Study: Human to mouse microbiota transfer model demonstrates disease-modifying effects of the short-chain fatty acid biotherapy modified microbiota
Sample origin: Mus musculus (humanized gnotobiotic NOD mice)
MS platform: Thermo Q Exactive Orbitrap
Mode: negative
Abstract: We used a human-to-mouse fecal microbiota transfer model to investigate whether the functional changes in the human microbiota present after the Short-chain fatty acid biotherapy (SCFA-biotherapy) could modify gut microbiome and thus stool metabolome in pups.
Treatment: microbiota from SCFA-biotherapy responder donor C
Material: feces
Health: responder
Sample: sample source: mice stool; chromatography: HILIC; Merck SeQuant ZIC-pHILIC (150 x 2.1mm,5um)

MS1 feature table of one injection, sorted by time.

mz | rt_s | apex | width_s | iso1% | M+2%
713.473 | 1014 | 6.9e5 | 143 | 40 | 42
489.303 | 1014 | 6.5e5 | 176 | - | -
677.496 | 1014 | 4.9e5 | 79 | - | -
345.214 | 1014 | 3.9e5 | 17 | 22 | -
513.329 | 1014 | 7.0e5 | 105 | - | -
287.052 | 1014 | 6.0e5 | 20 | - | -
279.017 | 1014 | 4.0e5 | 20 | - | -
189.052 | 1014 | 3.0e5 | 17 | - | -
739.497 | 1016 | 3.8e5 | 103 | - | -
217.035 | 1016 | 3.5e5 | 19 | - | -
318.094 | 1016 | 2.7e5 | 23 | - | -
544.188 | 1018 | 3.0e5 | 30 | - | -
241.002 | 1018 | 3.0e5 | 14 | - | -
345.027 | 1019 | 2.9e5 | 16 | - | -
275.089 | 1019 | 2.9e5 | 14 | - | -
360.135 | 1019 | 2.8e5 | 17 | - | -
289.152 | 1020 | 1.5e6 | 15 | - | -
635.203 | 1021 | 3.8e5 | 65 | - | -
307.072 | 1022 | 1.3e6 | 17 | - | -
160.944 | 1022 | 2.7e5 | 13 | - | -
397.209 | 1023 | 4.1e5 | 16 | - | -
301.056 | 1023 | 3.0e5 | 19 | - | -
327.108 | 1023 | 2.9e5 | 14 | - | -
233.114 | 1024 | 2.7e5 | 15 | - | -
277.140 | 1025 | 3.7e5 | 26 | - | -
343.089 | 1025 | 3.1e5 | 17 | - | -
355.103 | 1026 | 2.4e6 | 15 | 16 | 11
339.129 | 1026 | 4.7e5 | 15 | - | -
345.153 | 1026 | 3.8e5 | 15 | 21 | -
347.121 | 1026 | 3.3e5 | 15 | - | -
263.115 | 1027 | 4.9e5 | 19 | - | -
393.058 | 1027 | 4.9e5 | 16 | 13 | 17
450.209 | 1028 | 5.7e5 | 19 | - | -
515.125 | 1028 | 3.8e5 | 32 | - | -
390.144 | 1028 | 2.7e5 | 19 | - | -
666.218 | 1029 | 7.2e5 | 40 | - | -
703.169 | 1030 | 5.4e5 | 38 | - | -
291.156 | 1030 | 4.1e5 | 15 | - | -
261.073 | 1030 | 3.4e5 | 17 | - | -
389.132 | 1031 | 2.6e5 | 22 | - | -
667.220 | 1032 | 2.5e5 | 40 | - | -
405.071 | 1033 | 3.1e5 | 22 | - | -
665.214 | 1034 | 2.4e6 | 40 | - | -
389.167 | 1034 | 5.9e5 | 23 | - | -
191.020 | 1034 | 4.4e5 | 18 | - | -
333.141 | 1034 | 3.3e5 | 13 | 20 | -
372.105 | 1035 | 6.0e5 | 25 | 19 | -
400.147 | 1035 | 6.0e5 | 17 | - | -
325.107 | 1035 | 4.2e5 | 15 | 13 | -
380.077 | 1035 | 3.8e5 | 17 | - | -
797.256 | 1036 | 4.4e5 | 37 | - | -
451.191 | 1036 | 3.4e5 | 40 | 31 | -
152.986 | 1040 | 3.1e5 | 15 | - | -
239.056 | 1041 | 2.1e6 | 18 | 12 | -
96.970 | 1041 | 4.9e5 | 7 | - | -
226.036 | 1042 | 5.1e5 | 14 | 13 | -
276.072 | 1042 | 2.9e5 | 22 | - | -
827.267 | 1043 | 1.2e6 | 31 | 36 | -
461.188 | 1043 | 3.1e5 | 32 | - | -
479.199 | 1044 | 6.9e5 | 18 | 23 | -
959.309 | 1044 | 4.4e5 | 29 | 42 | -
275.136 | 1045 | 8.3e5 | 15 | 14 | -
351.098 | 1045 | 5.9e5 | 18 | 14 | -
398.193 | 1045 | 3.0e5 | 15 | 29 | -
458.112 | 1045 | 2.6e5 | 19 | - | -
179.056 | 1046 | 1.0e6 | 16 | 7 | -
345.108 | 1047 | 3.9e5 | 21 | - | -
420.156 | 1048 | 2.4e6 | 27 | 18 | 5
411.108 | 1049 | 2.7e5 | 18 | 14 | -
341.109 | 1050 | 5.7e5 | 19 | - | -
278.045 | 1050 | 3.8e5 | 13 | 14 | -
1121.361 | 1050 | 2.5e5 | 30 | - | -
381.108 | 1051 | 1.7e6 | 18 | 15 | -
989.320 | 1051 | 8.3e5 | 27 | 40 | 16
190.051 | 1052 | 2.7e5 | 19 | - | -
198.041 | 1054 | 2.8e5 | 24 | - | -
275.089 | 1057 | 2.4e5 | 17 | - | -
1151.372 | 1058 | 3.5e5 | 28 | 51 | 24
740.494 | 1060 | 4.3e5 | 166 | - | -
241.059 | 1061 | 4.5e5 | 13 | 10 | -
319.162 | 1061 | 1.3e6 | 15 | 13 | -
225.086 | 1061 | 4.5e5 | 15 | 10 | -
456.136 | 1062 | 3.2e5 | 21 | - | -
251.023 | 1063 | 3.6e5 | 15 | - | -
265.156 | 1063 | 3.3e5 | 38 | - | -
305.034 | 1064 | 1.2e6 | 16 | 13 | 5
233.114 | 1064 | 7.4e5 | 16 | 11 | 5
213.007 | 1066 | 3.3e5 | 22 | - | -
333.141 | 1066 | 3.0e5 | 17 | - | -
262.994 | 1069 | 4.1e5 | 12 | - | -
389.167 | 1070 | 2.9e5 | 20 | - | -
454.205 | 1072 | 1.7e6 | 23 | 22 | 4
405.071 | 1073 | 3.7e5 | 26 | 19 | -
377.168 | 1073 | 3.5e5 | 18 | 18 | -
205.035 | 1073 | 3.4e5 | 16 | - | -
387.060 | 1074 | 1.2e6 | 28 | 16 | 5
246.062 | 1074 | 6.3e5 | 15 | 11 | -
379.093 | 1074 | 3.9e5 | 18 | - | -
369.067 | 1075 | 4.1e5 | 16 | - | -
305.147 | 1075 | 3.7e5 | 14 | 15 | -
96.970 | 1076 | 6.0e5 | 53 | - | -
178.965 | 1077 | 4.0e5 | 15 | - | -
225.040 | 1078 | 2.8e5 | 19 | 13 | -
152.986 | 1079 | 6.4e5 | 15 | - | -
479.199 | 1080 | 8.8e5 | 35 | - | -
380.076 | 1081 | 5.1e5 | 20 | 18 | -
262.057 | 1082 | 7.1e5 | 23 | 10 | -
263.041 | 1082 | 3.1e5 | 17 | - | -
189.088 | 1089 | 6.9e5 | 15 | 9 | -
225.007 | 1090 | 9.8e5 | 16 | 7 | 4
199.969 | 1090 | 3.8e5 | 15 | - | -
243.018 | 1091 | 7.4e5 | 20 | - | -
96.960 | 1092 | 9.5e5 | 13 | - | -
514.325 | 1093 | 1.2e6 | 117 | 28 | -
359.124 | 1094 | 2.5e5 | 16 | - | -
381.108 | 1096 | 6.8e5 | 18 | - | -
244.167 | 1097 | 7.4e5 | 29 | 14 | -
96.970 | 1101 | 5.2e5 | 9 | - | -
217.976 | 1101 | 3.1e5 | 17 | - | -
168.981 | 1102 | 1.1e6 | 14 | 4 | 5
357.140 | 1104 | 5.4e5 | 19 | 14 | -
241.002 | 1105 | 3.0e5 | 19 | - | -
172.958 | 1105 | 2.8e5 | 49 | - | -
96.970 | 1108 | 5.3e5 | 7 | - | -
244.046 | 1109 | 4.6e5 | 23 | - | -
230.999 | 1113 | 2.6e5 | 19 | 14 | 17
286.024 | 1116 | 2.9e5 | 14 | - | -
173.009 | 1118 | 9.4e5 | 16 | 9 | -
205.035 | 1118 | 5.3e5 | 15 | 8 | -
419.130 | 1118 | 2.5e5 | 18 | 18 | -
281.032 | 1119 | 3.4e5 | 23 | - | -
188.056 | 1119 | 3.3e5 | 11 | - | -
358.089 | 1120 | 4.9e5 | 20 | 17 | -
268.046 | 1120 | 4.2e5 | 13 | - | -
279.018 | 1121 | 1.0e6 | 15 | 12 | 5
88.988 | 1122 | 7.1e5 | 7 | - | -
111.009 | 1123 | 7.5e5 | 16 | 7 | -
220.976 | 1123 | 6.9e5 | 19 | 7 | -
260.041 | 1123 | 6.6e5 | 17 | 13 | -
129.019 | 1123 | 3.3e5 | 17 | - | -
222.992 | 1123 | 5.6e5 | 15 | - | -
182.997 | 1123 | 4.8e5 | 12 | - | -
176.028 | 1123 | 3.0e5 | 19 | 18 | -
301.023 | 1124 | 5.7e5 | 10 | 10 | 7
234.992 | 1124 | 3.0e5 | 14 | - | -
278.052 | 1124 | 2.8e5 | 16 | 17 | -
134.916 | 1124 | 2.5e5 | 21 | - | -
98.956 | 1125 | 8.7e5 | 17 | - | -
294.993 | 1125 | 4.9e5 | 13 | 13 | -
549.296 | 1125 | 3.8e5 | 10 | 33 | -
136.940 | 1125 | 3.2e5 | 19 | - | -
180.942 | 1125 | 3.2e5 | 20 | - | -
118.942 | 1126 | 2.6e6 | 21 | - | -
216.909 | 1126 | 1.1e6 | 14 | - | -
196.923 | 1126 | 3.7e5 | 9 | - | -
208.976 | 1126 | 2.6e5 | 14 | - | -
152.917 | 1127 | 1.1e6 | 20 | - | -
158.934 | 1127 | 4.8e5 | 34 | - | -
285.028 | 1127 | 3.3e5 | 15 | - | -
96.970 | 1128 | 5.8e5 | 99 | - | -
235.046 | 1128 | 3.0e5 | 15 | - | -
249.007 | 1128 | 2.6e5 | 13 | - | -
157.014 | 1129 | 4.3e5 | 19 | 11 | -
365.018 | 1129 | 3.2e5 | 14 | 19 | -
238.891 | 1129 | 2.9e5 | 21 | - | -
192.910 | 1129 | 2.8e5 | 33 | - | -
349.161 | 1143 | 5.8e5 | 20 | - | -
160.952 | 1144 | 3.8e5 | 9 | - | -
317.051 | 1147 | 4.6e5 | 18 | 17 | -
344.073 | 1147 | 4.6e5 | 17 | 14 | -
238.987 | 1147 | 3.2e5 | 17 | - | -
381.108 | 1151 | 3.8e5 | 19 | 17 | -
210.992 | 1155 | 7.5e5 | 14 | 6 | -
254.982 | 1160 | 1.8e6 | 18 | 7 | 4
261.007 | 1161 | 7.2e5 | 23 | - | -
298.024 | 1167 | 3.3e5 | 14 | - | -
254.013 | 1168 | 5.2e5 | 19 | - | -
317.146 | 1169 | 3.8e5 | 21 | - | -
514.324 | 1171 | 1.4e6 | 142 | 29 | -
740.493 | 1174 | 3.4e5 | 149 | 43 | -
168.981 | 1177 | 3.6e5 | 13 | - | -
302.052 | 1182 | 1.4e6 | 12 | 13 | 3
298.024 | 1190 | 3.5e5 | 11 | 10 | -
235.145 | 1191 | 2.6e5 | 43 | 15 | -
234.992 | 1199 | 2.9e5 | 13 | - | -
208.976 | 1204 | 2.5e5 | 11 | - | -
288.036 | 1206 | 1.2e6 | 10 | 11 | 2
265.997 | 1216 | 2.7e5 | 13 | 11 | -
261.007 | 1218 | 8.9e5 | 17 | 10 | 4
231.992 | 1221 | 9.7e5 | 17 | 8 | 5
96.970 | 1224 | 5.4e5 | 8 | - | -
424.230 | 1225 | 1.9e6 | 14 | 20 | 5
487.305 | 1225 | 1.2e6 | 143 | 31 | -
307.151 | 1225 | 3.2e5 | 28 | 13 | -
713.473 | 1225 | 3.1e5 | 132 | - | -
362.229 | 1226 | 6.3e5 | 14 | 19 | -
303.156 | 1227 | 2.8e5 | 14 | 25 | -
489.303 | 1228 | 4.2e5 | 135 | 27 | 5
96.970 | 1229 | 5.5e5 | 10 | - | -
334.035 | 1230 | 2.5e5 | 10 | 14 | -
397.103 | 1234 | 5.5e5 | 14 | 17 | 7
300.156 | 1243 | 2.6e5 | 18 | 18 | -
479.199 | 1245 | 2.7e5 | 16 | 22 | -
399.236 | 1247 | 7.6e5 | 11 | 21 | 4
96.970 | 1248 | 5.2e5 | 10 | - | -
409.220 | 1248 | 3.3e5 | 12 | 20 | -
355.210 | 1250 | 9.7e5 | 11 | 18 | 3
245.012 | 1250 | 5.9e5 | 11 | 12 | 5
201.136 | 1250 | 3.2e5 | 15 | - | -
344.182 | 1252 | 5.9e5 | 12 | 16 | -
96.970 | 1254 | 5.4e5 | 14 | - | -
203.140 | 1257 | 5.7e5 | 14 | 12 | -
351.203 | 1257 | 4.3e5 | 13 | 21 | -
429.246 | 1257 | 3.6e5 | 17 | 22 | -
381.213 | 1258 | 2.8e5 | 12 | 22 | -
326.172 | 1263 | 5.7e5 | 22 | - | -
249.145 | 1263 | 3.2e5 | 11 | 15 | -
467.224 | 1263 | 2.9e5 | 14 | 24 | -
327.204 | 1264 | 7.5e5 | 11 | 18 | -
427.230 | 1264 | 4.5e5 | 22 | 22 | -
96.970 | 1275 | 4.4e5 | 6 | - | -
161.093 | 1276 | 5.5e5 | 15 | - | -
330.167 | 1277 | 2.7e5 | 12 | 18 | -
432.198 | 1281 | 1.3e6 | 12 | 22 | 4
342.167 | 1281 | 7.5e5 | 12 | 16 | -
96.970 | 1285 | 4.7e5 | 7 | - | -
244.166 | 1286 | 3.1e5 | 14 | 15 | -
131.082 | 1287 | 4.3e5 | 13 | 6 | -
287.136 | 1289 | 3.2e5 | 16 | 13 | 8
96.960 | 1291 | 7.6e5 | 6 | - | -
227.115 | 1291 | 2.8e5 | 18 | 10 | -
134.895 | 1300 | 3.0e5 | 46 | - | -
96.970 | 1304 | 5.0e5 | 20 | - | -
116.928 | 1308 | 1.1e6 | 40 | - | -
194.906 | 1309 | 4.4e5 | 36 | - | -
335.158 | 1329 | 3.3e5 | 14 | 15 | -
451.328 | 1330 | 4.4e5 | 21 | - | -
183.125 | 1330 | 2.6e5 | 24 | 11 | -
489.302 | 1331 | 2.5e5 | 21 | 29 | -
96.970 | 1332 | 6.9e5 | 48 | - | -
219.066 | 1332 | 6.3e5 | 15 | 6 | -
203.089 | 1332 | 2.7e5 | 15 | 16 | 16
185.090 | 1333 | 3.2e5 | 15 | - | -
96.970 | 1361 | 6.1e5 | 26 | - | -
330.980 | 1361 | 3.7e5 | 12 | 9 | 9
270.959 | 1365 | 2.5e5 | 13 | 10 | 11
172.958 | 1404 | 5.1e5 | 52 | - | -
487.305 | 1407 | 2.5e5 | 28 | 24 | 33
131.082 | 1408 | 1.4e6 | 21 | 5 | -
514.324 | 1408 | 3.3e5 | 28 | 25 | -
195.086 | 1409 | 7.5e5 | 22 | 8 | -
229.062 | 1410 | 5.8e5 | 24 | 7 | -
183.112 | 1410 | 4.5e5 | 21 | - | -
106.041 | 1458 | 2.6e5 | 63 | - | -
134.961 | 1566 | 5.3e5 | 422 | - | -
164.939 | 1574 | 3.9e5 | 217 | - | -
148.962 | 1574 | 3.7e5 | 287 | - | -
190.919 | 1579 | 4.0e5 | 286 | - | -
256.890 | 1583 | 4.1e5 | 214 | - | -
156.943 | 1601 | 1.6e6 | 475 | - | -
222.915 | 1621 | 6.3e5 | 215 | - | -
262.907 | 1621 | 2.6e5 | 208 | - | -
96.977 | 1623 | 2.7e5 | 4 | - | -
146.966 | 1624 | 1.3e6 | 7 | - | -
167.932 | 1624 | 7.5e5 | 7 | - | -
98.967 | 1627 | 6.7e5 | 10 | - | -
293.176 | 1628 | 2.5e6 | 12 | 19 | 3
96.970 | 1628 | 1.9e6 | 11 | - | -
236.105 | 1628 | 6.9e5 | 10 | 14 | -
99.020 | 1628 | 3.2e5 | 15 | - | -
188.897 | 1628 | 2.5e5 | 7 | - | -
235.953 | 1629 | 1.8e6 | 10 | - | -
208.934 | 1629 | 1.2e6 | 8 | - | -
313.931 | 1629 | 5.5e5 | 8 | 19 | 12
210.931 | 1629 | 4.8e5 | 8 | - | -
113.035 | 1629 | 4.5e5 | 13 | - | -
232.924 | 1629 | 3.8e5 | 8 | - | -
157.123 | 1629 | 3.7e5 | 45 | - | -
286.912 | 1629 | 3.6e5 | 7 | - | -
171.139 | 1629 | 3.0e5 | 10 | 20 | -
137.035 | 1629 | 2.8e5 | 24 | - | -
94.990 | 1629 | 2.5e5 | 9 | - | -
256.919 | 1630 | 2.7e6 | 6 | - | -
258.916 | 1630 | 1.0e6 | 6 | 10 | 8
334.896 | 1630 | 9.7e5 | 6 | 16 | 55
166.984 | 1630 | 5.0e5 | 11 | - | -
98.025 | 1630 | 4.9e5 | 14 | - | -
107.025 | 1630 | 4.3e5 | 14 | - | -
125.035 | 1630 | 4.1e5 | 15 | - | -
111.020 | 1630 | 4.0e5 | 13 | - | -
121.029 | 1630 | 3.6e5 | 28 | - | -
257.919 | 1630 | 3.0e5 | 6 | - | -
172.958 | 1631 | 1.8e6 | 7 | - | -
95.980 | 1631 | 1.6e6 | 9 | - | -
254.882 | 1631 | 6.6e5 | 6 | - | -
252.884 | 1631 | 6.4e5 | 6 | - | -
154.947 | 1631 | 6.4e5 | 8 | - | -
134.973 | 1631 | 3.2e5 | 7 | - | -
102.056 | 1631 | 2.5e5 | 12 | - | -
152.046 | 1631 | 2.5e5 | 11 | - | -
276.931 | 1632 | 4.1e5 | 7 | - | -
194.906 | 1632 | 2.5e5 | 7 | - | -
122.036 | 1633 | 5.5e5 | 17 | - | -
95.025 | 1633 | 3.2e5 | 14 | - | -
111.056 | 1633 | 2.5e5 | 14 | - | -
109.041 | 1634 | 1.1e6 | 12 | - | -
136.051 | 1634 | 7.0e5 | 13 | 7 | 14
148.051 | 1634 | 4.9e5 | 15 | - | -
91.030 | 1634 | 4.6e5 | 15 | - | -
92.025 | 1634 | 4.1e5 | 9 | - | -
108.020 | 1634 | 3.5e5 | 15 | - | -
97.041 | 1634 | 3.2e5 | 14 | - | -
127.051 | 1634 | 3.2e5 | 15 | - | -
140.046 | 1634 | 3.1e5 | 12 | - | -
124.051 | 1634 | 3.0e5 | 15 | - | -
121.041 | 1635 | 2.7e5 | 12 | - | -
172.970 | 1636 | 2.6e5 | 20 | - | -
198.954 | 1637 | 3.1e5 | 15 | - | -
134.036 | 1637 | 3.6e5 | 15 | - | -
168.050 | 1637 | 3.2e5 | 32 | - | -
150.067 | 1637 | 2.5e5 | 14 | - | -
199.170 | 1638 | 1.8e6 | 45 | 14 | -
162.329 | 1638 | 5.4e5 | 13 | - | -
96.960 | 1638 | 3.5e5 | 27 | - | -
116.928 | 1638 | 2.9e5 | 23 | - | -
107.036 | 1641 | 5.0e5 | 4 | - | -
92.025 | 1641 | 4.4e5 | 4 | - | -
110.036 | 1641 | 4.1e5 | 16 | - | -
163.062 | 1641 | 3.9e5 | 14 | - | -
531.254 | 1641 | 3.7e5 | 27 | - | -
145.052 | 1641 | 3.5e5 | 11 | - | -
132.057 | 1641 | 3.2e5 | 13 | - | -
120.057 | 1641 | 3.0e5 | 13 | - | -
175.062 | 1641 | 2.7e5 | 14 | - | -
224.004 | 1642 | 3.9e5 | 21 | - | -
206.046 | 1642 | 2.6e5 | 30 | - | -
220.147 | 1644 | 5.2e5 | 31 | - | -
94.993 | 1644 | 5.0e5 | 12 | - | -
235.121 | 1646 | 2.0e6 | 23 | 17 | -
533.252 | 1646 | 4.1e5 | 29 | - | -
233.154 | 1646 | 3.9e5 | 28 | - | -
246.150 | 1646 | 3.4e5 | 20 | - | -
221.154 | 1647 | 2.1e6 | 24 | 15 | -
237.124 | 1648 | 6.6e5 | 49 | 16 | -
94.993 | 1648 | 4.6e5 | 6 | - | -
288.156 | 1648 | 4.5e5 | 23 | 24 | -
187.993 | 1648 | 4.3e5 | 23 | 30 | -
495.322 | 1648 | 4.0e5 | 17 | 34 | -
276.197 | 1648 | 3.9e5 | 22 | 24 | -
214.337 | 1648 | 3.0e5 | 7 | - | -
250.993 | 1649 | 5.5e5 | 18 | 24 | -
103.040 | 1649 | 2.9e5 | 68 | - | -
269.248 | 1649 | 2.5e5 | 41 | - | -
235.170 | 1649 | 9.8e5 | 22 | 16 | -
254.008 | 1649 | 4.4e5 | 18 | - | -
261.137 | 1649 | 2.8e5 | 20 | - | -
213.031 | 1649 | 2.5e5 | 10 | - | -
292.192 | 1650 | 1.1e6 | 21 | 19 | -
159.084 | 1650 | 2.8e5 | 18 | - | -
699.477 | 1650 | 2.8e5 | 71 | - | -
741.500 | 1651 | 9.3e5 | 78 | 24 | -
224.340 | 1651 | 7.4e5 | 22 | - | -
507.027 | 1651 | 5.6e5 | 18 | - | -
138.019 | 1651 | 2.9e5 | 81 | - | -
381.203 | 1652 | 5.6e5 | 27 | - | -
250.144 | 1652 | 4.9e5 | 44 | 19 | -
376.992 | 1652 | 2.8e5 | 23 | 33 | -
297.243 | 1652 | 2.6e5 | 38 | - | -
490.306 | 1653 | 3.3e5 | 31 | - | -
188.244 | 1653 | 2.7e5 | 5 | - | -
205.160 | 1654 | 1.1e6 | 21 | 15 | -
453.334 | 1654 | 6.3e5 | 64 | 16 | -
473.310 | 1655 | 5.7e5 | 72 | - | -
713.473 | 1655 | 3.7e5 | 33 | - | -
489.303 | 1657 | 1.0e6 | 55 | - | -
761.477 | 1657 | 3.7e5 | 73 | 48 | -
299.259 | 1658 | 2.5e5 | 28 | 32 | -
265.148 | 1659 | 7.3e5 | 38 | - | -
106.041 | 1670 | 7.2e5 | 4 | - | -
535.288 | 1682 | 1.3e6 | 57 | - | -
334.896 | 1682 | 3.6e5 | 26 | - | -
106.041 | 1683 | 8.6e5 | 4 | - | -
536.291 | 1684 | 4.3e5 | 54 | - | -
294.903 | 1684 | 3.0e5 | 33 | - | -
537.287 | 1689 | 4.9e5 | 60 | - | -
169.486 | 1697 | 3.0e5 | 6 | - | -
489.000 | 1697 | 2.8e5 | 5 | - | -
162.329 | 1697 | 7.8e5 | 6 | 18 | -
507.026 | 1697 | 5.5e5 | 19 | 17 | 15
533.252 | 1697 | 4.6e5 | 13 | 26 | -
214.994 | 1697 | 4.3e5 | 4 | - | -
224.340 | 1697 | 4.2e5 | 4 | 38 | -
254.008 | 1697 | 4.2e5 | 21 | 30 | -
531.255 | 1697 | 3.8e5 | 29 | 27 | -
243.996 | 1697 | 3.5e5 | 6 | 19 | -
288.156 | 1701 | 4.3e5 | 29 | - | -
150.002 | 1719 | 1.3e6 | 19 | - | -
167.932 | 1723 | 3.1e5 | 74 | - | -
146.966 | 1738 | 1.6e6 | 90 | - | -
106.041 | 1758 | 1.2e6 | 5 | - | -
109.041 | 1770 | 2.9e5 | 23 | - | -
107.036 | 1770 | 2.7e5 | 11 | - | -
96.970 | 1804 | 2.5e5 | 83 | - | -
106.041 | 1818 | 1.7e6 | 4 | 6 | -
107.036 | 1818 | 3.1e5 | 4 | - | -
